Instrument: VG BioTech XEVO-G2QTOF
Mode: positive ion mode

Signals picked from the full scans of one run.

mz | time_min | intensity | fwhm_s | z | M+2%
611.157 | 3.52 | 3.2e2 | 1 | - | -
113.962 | 3.52 | 2.8e2 | 1 | - | -
355.117 | 3.52 | 3.5e2 | 2 | - | -
208.072 | 3.52 | 3.1e2 | 1 | - | -
339.114 | 3.52 | 3.0e2 | 1 | - | -
1345.330 | 3.53 | 6.1e2 | 1 | - | -
130.968 | 3.53 | 3.1e2 | 1 | - | -
354.119 | 3.53 | 5.5e2 | 2 | - | -
112.017 | 3.53 | 2.8e2 | 0 | - | -
698.650 | 3.54 | 3.4e2 | 1 | - | -
135.119 | 3.54 | 3.2e2 | 1 | - | -
191.035 | 3.54 | 2.9e2 | 2 | - | -
440.111 | 3.54 | 3.6e2 | 1 | - | -
161.135 | 3.54 | 3.2e2 | 1 | - | -
1181.296 | 3.55 | 5.7e2 | 2 | 1 | -
699.127 | 3.55 | 3.7e2 | 1 | - | -
1181.315 | 3.55 | 3.7e2 | 2 | - | -
135.116 | 3.55 | 3.3e2 | 1 | - | -
757.222 | 3.55 | 2.8e2 | 1 | - | -
698.635 | 3.55 | 5.4e2 | 2 | - | -
1342.352 | 3.55 | 2.8e2 | 1 | - | -
227.164 | 3.55 | 2.8e2 | 1 | - | -
387.202 | 3.55 | 6.0e2 | 2 | - | -
700.149 | 3.55 | 2.6e2 | 1 | - | -
189.127 | 3.55 | 5.8e2 | 2 | - | -
130.965 | 3.55 | 4.8e2 | 3 | - | -
158.001 | 3.55 | 3.7e2 | 2 | - | -
1346.390 | 3.56 | 4.8e2 | 1 | - | -
1342.334 | 3.56 | 3.5e2 | 1 | - | -
191.142 | 3.56 | 5.2e2 | 2 | - | -
161.132 | 3.56 | 4.2e2 | 1 | - | -
113.963 | 3.56 | 3.2e2 | 0 | - | -
432.255 | 3.56 | 6.1e2 | 1 | - | -
163.111 | 3.56 | 4.8e2 | 2 | - | -
432.270 | 3.56 | 4.4e2 | 2 | - | -
440.110 | 3.56 | 3.4e2 | 1 | - | -
225.149 | 3.56 | 5.4e2 | 1 | - | -
191.145 | 3.57 | 4.8e2 | 2 | - | -
1375.356 | 3.57 | 4.5e2 | 1 | 1 | -
237.073 | 3.57 | 4.1e2 | 1 | - | -
1347.353 | 3.57 | 2.6e2 | 2 | - | -
699.136 | 3.57 | 5.6e2 | 1 | - | -
1373.371 | 3.57 | 3.0e2 | 1 | - | -
209.158 | 3.58 | 5.1e2 | 1 | - | -
698.637 | 3.58 | 4.8e2 | 1 | - | -
699.149 | 3.58 | 3.1e2 | 1 | - | -
141.959 | 3.58 | 3.7e2 | 1 | - | -
353.174 | 3.59 | 3.6e2 | 0 | - | -
309.099 | 3.60 | 4.0e2 | 3 | - | -
147.046 | 3.60 | 4.8e2 | 1 | - | -
227.152 | 3.60 | 3.3e2 | 1 | - | -
1373.382 | 3.60 | 3.1e2 | 1 | - | -
175.148 | 3.60 | 3.8e2 | 2 | - | -
471.151 | 3.60 | 4.1e2 | 1 | - | -
1373.352 | 3.61 | 2.7e2 | 1 | 1 | -
844.300 | 3.61 | 3.8e2 | 0 | - | -
810.255 | 3.61 | 3.7e2 | 2 | - | -
353.167 | 3.62 | 3.5e2 | 1 | - | -
1373.380 | 3.62 | 2.8e2 | 1 | - | -
698.643 | 3.62 | 2.8e2 | 1 | - | -
809.235 | 3.62 | 3.8e2 | 1 | - | -
158.004 | 3.62 | 3.3e2 | 5 | - | -
197.117 | 3.63 | 2.8e2 | 2 | - | -
340.114 | 3.63 | 3.1e2 | 1 | - | -
208.070 | 3.63 | 3.0e2 | 2 | - | -
191.143 | 3.64 | 4.8e2 | 1 | - | -
199.987 | 3.64 | 2.8e2 | 1 | - | -
355.120 | 3.65 | 3.4e2 | 1 | - | -
335.158 | 3.65 | 3.5e2 | 2 | - | -
141.958 | 3.65 | 3.1e2 | 4 | - | -
169.977 | 3.65 | 2.7e2 | 2 | - | -
161.078 | 3.65 | 3.4e2 | 2 | - | -
182.986 | 3.66 | 3.6e2 | 1 | - | -
158.003 | 3.66 | 3.5e2 | 1 | - | -
112.018 | 3.66 | 3.1e2 | 1 | - | -
354.117 | 3.66 | 5.8e2 | 1 | - | -
227.165 | 3.67 | 4.3e2 | 1 | - | -
1343.359 | 3.67 | 3.4e2 | 1 | - | -
130.968 | 3.67 | 4.5e2 | 3 | - | -
128.951 | 3.67 | 2.9e2 | 2 | - | -
210.158 | 3.68 | 3.6e2 | 3 | - | -
597.186 | 3.68 | 3.0e2 | 2 | - | -
130.965 | 3.68 | 3.9e2 | 1 | - | -
182.986 | 3.68 | 3.8e2 | 1 | - | -
325.056 | 3.68 | 2.7e2 | 1 | - | -
175.150 | 3.69 | 3.9e2 | 2 | - | -
186.955 | 3.69 | 5.6e2 | 1 | - | -
434.118 | 3.69 | 3.2e2 | 3 | - | -
171.151 | 3.69 | 2.7e2 | 1 | - | -
237.191 | 3.69 | 4.5e2 | 1 | - | -
207.065 | 3.69 | 3.4e2 | 1 | - | -
844.295 | 3.69 | 3.1e2 | 1 | - | -
353.167 | 3.69 | 2.8e2 | 3 | - | -
647.195 | 3.70 | 2.7e2 | 3 | - | -
173.134 | 3.70 | 2.6e2 | 1 | - | -
130.971 | 3.70 | 3.0e2 | 1 | - | -
104.034 | 3.70 | 2.9e2 | 2 | - | -
450.105 | 3.70 | 3.3e2 | 1 | - | -
141.959 | 3.71 | 3.0e2 | 3 | - | -
340.110 | 3.71 | 2.9e2 | 2 | - | -
1343.349 | 3.71 | 3.5e2 | 1 | - | -
889.245 | 3.71 | 3.2e2 | 1 | - | -
225.150 | 3.71 | 3.3e2 | 1 | - | -
218.096 | 3.72 | 2.7e2 | 1 | - | -
1361.368 | 3.72 | 3.6e2 | 3 | 1 | 57
182.987 | 3.72 | 3.3e2 | 1 | - | -
200.091 | 3.72 | 3.2e2 | 3 | - | -
199.989 | 3.72 | 2.6e2 | 0 | - | -
162.057 | 3.73 | 3.4e2 | 2 | - | -
207.139 | 3.73 | 3.3e2 | 1 | - | -
173.104 | 3.73 | 3.1e2 | 0 | - | -
130.968 | 3.73 | 4.2e2 | 2 | - | -
626.179 | 3.74 | 4.3e2 | 1 | - | -
463.121 | 3.74 | 2.7e2 | 1 | - | -
182.982 | 3.74 | 2.8e2 | 1 | - | -
141.961 | 3.75 | 3.9e2 | 0 | - | -
112.017 | 3.75 | 3.1e2 | 1 | - | -
340.157 | 3.76 | 4.5e2 | 1 | - | -
218.103 | 3.77 | 2.6e2 | 1 | - | -
595.165 | 3.77 | 6.2e2 | 1 | - | -
207.141 | 3.77 | 3.0e2 | 1 | - | -
231.050 | 3.77 | 5.8e2 | 1 | - | -
127.039 | 3.77 | 4.5e2 | 2 | - | -
236.189 | 3.77 | 3.2e2 | 0 | - | -
182.987 | 3.78 | 3.2e2 | 1 | - | -
361.088 | 3.78 | 5.7e2 | 2 | - | -
443.306 | 3.79 | 2.8e2 | 1 | - | -
809.255 | 3.79 | 2.8e2 | 1 | - | -
207.065 | 3.80 | 3.1e2 | 1 | - | -
112.018 | 3.81 | 4.0e2 | 1 | - | -
128.950 | 3.81 | 3.6e2 | 1 | - | -
975.242 | 3.82 | 3.6e2 | 2 | - | -
130.969 | 3.82 | 3.1e2 | 1 | - | -
158.003 | 3.82 | 3.3e2 | 2 | - | -
186.953 | 3.83 | 4.8e2 | 1 | - | -
141.959 | 3.83 | 3.4e2 | 2 | - | -
113.963 | 3.83 | 3.1e2 | 2 | - | -
207.065 | 3.84 | 5.0e2 | 1 | - | -
162.098 | 3.84 | 3.2e2 | 1 | - | -
130.966 | 3.84 | 5.4e2 | 5 | - | -
339.105 | 3.84 | 4.3e2 | 1 | - | -
310.141 | 3.84 | 4.1e2 | 1 | - | -
109.064 | 3.85 | 3.1e2 | 1 | - | -
425.159 | 3.85 | 3.0e2 | 2 | - | -
339.113 | 3.85 | 3.2e2 | 1 | - | -
189.128 | 3.85 | 4.5e2 | 2 | - | -
219.104 | 3.85 | 2.8e2 | 1 | - | -
151.074 | 3.86 | 4.0e2 | 2 | - | -
154.989 | 3.87 | 3.1e2 | 1 | - | -
112.019 | 3.87 | 2.8e2 | 1 | - | -
318.139 | 3.87 | 3.5e2 | 1 | - | -
128.951 | 3.88 | 3.4e2 | 2 | - | -
182.985 | 3.91 | 3.8e2 | 1 | - | -
156.966 | 3.91 | 2.6e2 | 1 | - | -
128.951 | 3.93 | 3.2e2 | 2 | - | -
158.002 | 3.94 | 5.1e2 | 1 | - | -
182.985 | 3.94 | 3.6e2 | 1 | - | -
154.992 | 3.95 | 3.1e2 | 0 | - | -
977.229 | 3.96 | 4.3e2 | 1 | - | -
171.994 | 3.96 | 2.8e2 | 1 | - | -
112.020 | 3.96 | 3.1e2 | 1 | - | -
130.966 | 3.97 | 5.1e2 | 3 | - | -
182.986 | 3.97 | 3.1e2 | 1 | - | -
112.017 | 3.97 | 3.0e2 | 1 | - | -
581.178 | 3.97 | 5.6e2 | 2 | - | -
207.065 | 3.98 | 2.8e2 | 2 | - | -
141.958 | 3.98 | 3.8e2 | 1 | - | -
978.242 | 3.98 | 2.9e2 | 1 | - | -
186.962 | 3.98 | 3.7e2 | 1 | - | -
1005.255 | 3.99 | 3.2e2 | 1 | - | -
183.140 | 4.00 | 4.6e2 | 2 | - | -
387.200 | 4.00 | 2.8e2 | 1 | - | -
205.046 | 4.00 | 5.5e2 | 1 | - | -
167.104 | 4.00 | 2.7e2 | 1 | - | -
205.042 | 4.00 | 5.5e2 | 2 | - | -
321.101 | 4.00 | 5.4e2 | 2 | - | -
206.050 | 4.00 | 4.5e2 | 1 | - | -
238.072 | 4.00 | 5.6e2 | 2 | - | -
141.959 | 4.00 | 3.4e2 | 3 | - | -
440.109 | 4.00 | 4.1e2 | 1 | - | -
147.117 | 4.00 | 3.5e2 | 2 | - | -
189.127 | 4.01 | 5.9e2 | 3 | - | -
183.137 | 4.01 | 4.2e2 | 2 | - | -
177.047 | 4.01 | 3.7e2 | 1 | - | -
208.139 | 4.01 | 4.5e2 | 1 | - | -
206.052 | 4.01 | 4.1e2 | 1 | - | -
149.096 | 4.01 | 2.7e2 | 2 | - | -
440.117 | 4.02 | 3.4e2 | 1 | - | -
976.267 | 4.02 | 4.1e2 | 1 | - | -
177.050 | 4.02 | 4.0e2 | 1 | - | -
1005.249 | 4.02 | 3.2e2 | 1 | - | -
208.142 | 4.02 | 4.2e2 | 1 | - | -
154.991 | 4.02 | 2.7e2 | 1 | - | -
171.994 | 4.03 | 3.1e2 | 1 | - | -
223.131 | 4.03 | 3.0e2 | 2 | - | -
209.157 | 4.03 | 2.8e2 | 1 | - | -
399.119 | 4.03 | 5.3e2 | 1 | - | -
339.111 | 4.03 | 3.7e2 | 1 | - | -
609.179 | 4.04 | 3.2e2 | 3 | - | -
339.105 | 4.04 | 4.3e2 | 1 | - | -
112.017 | 4.04 | 3.0e2 | 2 | - | -
433.119 | 4.04 | 3.1e2 | 2 | - | -
182.987 | 4.05 | 3.7e2 | 1 | - | -
433.108 | 4.05 | 3.7e2 | 1 | - | -
128.951 | 4.06 | 3.0e2 | 2 | - | -
339.111 | 4.06 | 2.6e2 | 1 | - | -
158.003 | 4.06 | 4.1e2 | 2 | - | -
113.964 | 4.07 | 2.7e2 | 0 | - | -
112.018 | 4.07 | 3.7e2 | 2 | - | -
141.958 | 4.08 | 3.2e2 | 4 | - | -
182.988 | 4.12 | 3.8e2 | 2 | - | -
207.064 | 4.12 | 3.2e2 | 2 | - | -
169.978 | 4.12 | 2.7e2 | 3 | - | -
171.151 | 4.12 | 2.7e2 | 3 | - | -
1215.309 | 4.12 | 4.8e2 | 1 | - | -
647.188 | 4.12 | 3.7e2 | 0 | - | -
141.961 | 4.12 | 3.6e2 | 2 | - | -
175.149 | 4.12 | 3.2e2 | 3 | - | -
374.146 | 4.12 | 5.7e2 | 3 | - | -
325.107 | 4.12 | 4.4e2 | 3 | - | -
569.112 | 4.12 | 3.3e2 | 1 | - | -
171.993 | 4.12 | 3.2e2 | 3 | - | -
1378.351 | 4.12 | 4.6e2 | 2 | - | -
1216.301 | 4.12 | 4.1e2 | 3 | - | -
877.201 | 4.12 | 3.0e2 | 2 | - | -
647.197 | 4.13 | 4.6e2 | 1 | 1 | -
147.042 | 4.13 | 2.6e2 | 2 | - | -
374.141 | 4.13 | 5.0e2 | 1 | - | -
321.097 | 4.13 | 5.4e2 | 3 | - | -
199.990 | 4.14 | 4.4e2 | 1 | - | -
306.099 | 4.14 | 3.9e2 | 2 | - | -
1215.317 | 4.14 | 3.7e2 | 1 | - | -
623.028 | 4.15 | 3.0e2 | 1 | - | -
154.990 | 4.16 | 3.2e2 | 2 | - | -
321.099 | 4.16 | 4.5e2 | 1 | - | -
156.967 | 4.16 | 3.5e2 | 1 | - | -
141.960 | 4.17 | 3.4e2 | 3 | - | -
158.004 | 4.18 | 3.8e2 | 2 | - | -
169.975 | 4.18 | 3.0e2 | 1 | - | -
112.017 | 4.19 | 3.1e2 | 1 | - | -
156.969 | 4.19 | 2.7e2 | 1 | - | -
128.950 | 4.19 | 3.5e2 | 0 | - | -
207.138 | 4.20 | 5.6e2 | 3 | - | -
207.142 | 4.21 | 2.7e2 | 1 | - | -
199.987 | 4.21 | 3.3e2 | 1 | - | -
130.966 | 4.21 | 5.2e2 | 3 | - | -
325.110 | 4.21 | 3.5e2 | 3 | - | -
512.214 | 4.21 | 3.7e2 | 1 | - | -
113.964 | 4.21 | 2.9e2 | 1 | - | -
182.984 | 4.22 | 3.5e2 | 1 | - | -
199.992 | 4.22 | 2.8e2 | 1 | - | -
186.956 | 4.22 | 6.2e2 | 3 | - | -
512.199 | 4.22 | 3.3e2 | 2 | - | -
353.173 | 4.22 | 3.6e2 | 1 | 1 | -
227.169 | 4.23 | 2.9e2 | 1 | - | -
141.960 | 4.23 | 4.1e2 | 1 | - | -
353.177 | 4.23 | 3.1e2 | 1 | - | -
517.138 | 4.23 | 5.7e2 | 0 | - | -
395.002 | 4.23 | 3.8e2 | 2 | - | -
380.047 | 4.23 | 4.7e2 | 2 | - | -
392.041 | 4.23 | 4.3e2 | 2 | 1 | -
436.026 | 4.23 | 4.1e2 | 2 | - | -
158.007 | 4.23 | 3.1e2 | 1 | - | -
703.151 | 4.24 | 5.5e2 | 1 | - | -
699.200 | 4.24 | 4.8e2 | 1 | 1 | -
1076.156 | 4.24 | 4.8e2 | 1 | 1 | -
209.156 | 4.24 | 4.4e2 | 1 | - | -
229.977 | 4.24 | 4.5e2 | 2 | - | -
527.095 | 4.24 | 3.7e2 | 0 | - | -
339.110 | 4.24 | 2.9e2 | 1 | - | -
649.124 | 4.24 | 5.0e2 | 1 | - | -
359.123 | 4.24 | 3.2e2 | 1 | - | -
681.162 | 4.24 | 5.8e2 | 2 | - | -
229.974 | 4.24 | 4.7e2 | 2 | - | -
347.098 | 4.24 | 2.9e2 | 1 | - | -
1415.241 | 4.24 | 5.5e2 | 2 | - | -
350.013 | 4.24 | 3.8e2 | 1 | - | -
372.129 | 4.25 | 3.2e2 | 1 | - | -
355.062 | 4.25 | 2.8e2 | 1 | - | -
226.080 | 4.25 | 5.9e2 | 3 | - | -
527.101 | 4.25 | 5.2e2 | 1 | - | -
736.088 | 4.25 | 4.6e2 | 3 | - | -
147.046 | 4.25 | 4.1e2 | 1 | - | -
1074.177 | 4.25 | 3.5e2 | 1 | - | -
681.188 | 4.25 | 2.9e2 | 1 | - | -
355.066 | 4.25 | 3.5e2 | 2 | - | -
987.206 | 4.25 | 3.2e2 | 1 | - | -
649.135 | 4.25 | 5.2e2 | 2 | - | -
681.171 | 4.26 | 4.3e2 | 2 | - | -
703.159 | 4.26 | 4.3e2 | 1 | - | -
391.065 | 4.26 | 3.8e2 | 3 | - | -
384.123 | 4.26 | 2.9e2 | 0 | - | -
381.047 | 4.26 | 2.9e2 | 2 | - | -
359.115 | 4.26 | 2.7e2 | 2 | - | -
380.045 | 4.26 | 3.9e2 | 0 | - | -
680.152 | 4.26 | 3.5e2 | 3 | - | -
183.192 | 4.26 | 4.2e2 | 2 | - | -
326.062 | 4.26 | 2.8e2 | 3 | - | -
372.125 | 4.26 | 2.9e2 | 1 | - | -
395.011 | 4.26 | 2.9e2 | 1 | - | -
392.040 | 4.27 | 5.5e2 | 1 | 1 | -
513.101 | 4.27 | 4.5e2 | 2 | - | -
355.071 | 4.27 | 3.3e2 | 1 | - | -
545.130 | 4.27 | 5.1e2 | 2 | - | -
1183.290 | 4.27 | 3.2e2 | 1 | - | -
158.002 | 4.27 | 2.6e2 | 2 | - | -
392.044 | 4.27 | 3.5e2 | 1 | - | -
339.105 | 4.27 | 2.9e2 | 1 | - | -
147.044 | 4.27 | 4.8e2 | 3 | - | -
649.126 | 4.28 | 5.1e2 | 1 | - | -
513.109 | 4.28 | 4.7e2 | 1 | 1 | -
436.029 | 4.28 | 2.7e2 | 1 | - | -
719.129 | 4.28 | 4.0e2 | 1 | - | -
464.214 | 4.28 | 6.1e2 | 2 | - | -
441.136 | 4.28 | 4.1e2 | 1 | - | -
339.111 | 4.28 | 3.7e2 | 1 | - | -
331.126 | 4.28 | 3.2e2 | 1 | - | -
457.112 | 4.28 | 6.0e2 | 1 | - | -
350.008 | 4.28 | 5.0e2 | 1 | - | -
380.049 | 4.28 | 3.7e2 | 2 | - | -
425.169 | 4.28 | 3.3e2 | 2 | - | -
450.200 | 4.29 | 2.9e2 | 1 | - | -
279.094 | 4.29 | 2.8e2 | 1 | - | -
130.967 | 4.29 | 4.3e2 | 1 | - | -
441.131 | 4.29 | 2.8e2 | 1 | - | -
573.270 | 4.29 | 3.7e2 | 2 | - | -
355.070 | 4.30 | 2.9e2 | 1 | - | -
182.986 | 4.30 | 3.9e2 | 3 | - | -
380.042 | 4.30 | 3.8e2 | 1 | - | -
327.065 | 4.30 | 3.3e2 | 0 | - | -
383.106 | 4.30 | 2.9e2 | 1 | - | -
1182.327 | 4.31 | 5.6e2 | 1 | - | -
207.139 | 4.31 | 4.3e2 | 4 | - | -
698.206 | 4.31 | 4.2e2 | 1 | - | -
353.182 | 4.31 | 3.3e2 | 2 | - | -
325.109 | 4.31 | 2.7e2 | 1 | - | -
158.003 | 4.31 | 2.6e2 | 2 | - | -
363.071 | 4.31 | 5.9e2 | 1 | - | -
734.077 | 4.31 | 4.8e2 | 3 | - | -
649.131 | 4.32 | 4.3e2 | 3 | - | -
163.039 | 4.32 | 3.7e2 | 1 | - | -
229.972 | 4.32 | 3.0e2 | 0 | - | -
698.191 | 4.32 | 3.8e2 | 2 | - | -
383.114 | 4.32 | 5.2e2 | 2 | 1 | -
719.118 | 4.32 | 4.5e2 | 1 | 1 | -
176.045 | 4.32 | 3.5e2 | 2 | - | -
719.125 | 4.32 | 4.7e2 | 1 | - | -
347.091 | 4.32 | 2.9e2 | 1 | - | -
395.006 | 4.32 | 6.1e2 | 2 | - | -
226.081 | 4.32 | 4.1e2 | 1 | - | -
176.041 | 4.32 | 3.1e2 | 2 | - | -
355.065 | 4.32 | 2.9e2 | 1 | - | -
363.069 | 4.33 | 6.1e2 | 2 | - | -
342.089 | 4.33 | 4.6e2 | 2 | - | -
207.142 | 4.33 | 3.5e2 | 1 | - | -
737.099 | 4.33 | 3.4e2 | 2 | - | -
395.011 | 4.33 | 4.5e2 | 1 | - | -
469.185 | 4.33 | 5.4e2 | 2 | - | -
545.128 | 4.33 | 3.5e2 | 2 | - | -
331.114 | 4.33 | 3.4e2 | 1 | - | -
734.092 | 4.34 | 3.6e2 | 1 | - | -
735.107 | 4.34 | 2.8e2 | 1 | - | -
110.021 | 4.34 | 4.6e2 | 1 | - | -
209.069 | 4.34 | 3.7e2 | 1 | - | -
469.178 | 4.34 | 3.8e2 | 1 | - | -
383.119 | 4.35 | 3.4e2 | 2 | - | -
469.126 | 4.35 | 2.7e2 | 1 | - | -
518.143 | 4.35 | 2.7e2 | 1 | - | -
229.978 | 4.35 | 2.6e2 | 2 | - | -
341.080 | 4.36 | 4.3e2 | 1 | - | -
186.953 | 4.36 | 3.8e2 | 1 | - | -
112.018 | 4.36 | 3.5e2 | 1 | - | -
559.206 | 4.37 | 2.7e2 | 1 | - | -
517.141 | 4.37 | 4.0e2 | 1 | - | -
339.065 | 4.37 | 3.0e2 | 1 | - | -
156.968 | 4.37 | 2.7e2 | 1 | - | -
225.079 | 4.38 | 4.6e2 | 1 | - | -
325.054 | 4.38 | 5.9e2 | 2 | - | -
339.080 | 4.38 | 2.9e2 | 1 | - | -
358.117 | 4.38 | 4.5e2 | 1 | - | -
383.114 | 4.38 | 3.4e2 | 2 | - | -
648.147 | 4.38 | 5.0e2 | 1 | - | -
469.191 | 4.38 | 2.7e2 | 1 | - | -
679.149 | 4.39 | 3.5e2 | 1 | - | -
128.954 | 4.39 | 3.2e2 | 2 | - | -
379.042 | 4.39 | 3.3e2 | 1 | - | -
341.085 | 4.40 | 3.6e2 | 1 | - | -
175.042 | 4.40 | 3.9e2 | 1 | - | -
186.955 | 4.41 | 5.5e2 | 2 | - | -
517.129 | 4.41 | 2.7e2 | 2 | - | -
648.144 | 4.42 | 3.3e2 | 1 | - | -
171.993 | 4.42 | 3.2e2 | 3 | - | -
182.986 | 4.43 | 2.8e2 | 3 | - | -
339.105 | 4.43 | 2.8e2 | 1 | - | -
130.006 | 4.43 | 2.9e2 | 1 | - | -
340.081 | 4.44 | 4.0e2 | 1 | - | -
199.987 | 4.44 | 3.2e2 | 5 | - | -
207.143 | 4.45 | 4.1e2 | 0 | - | -
317.045 | 4.45 | 4.4e2 | 1 | - | -
340.074 | 4.45 | 3.7e2 | 1 | - | -
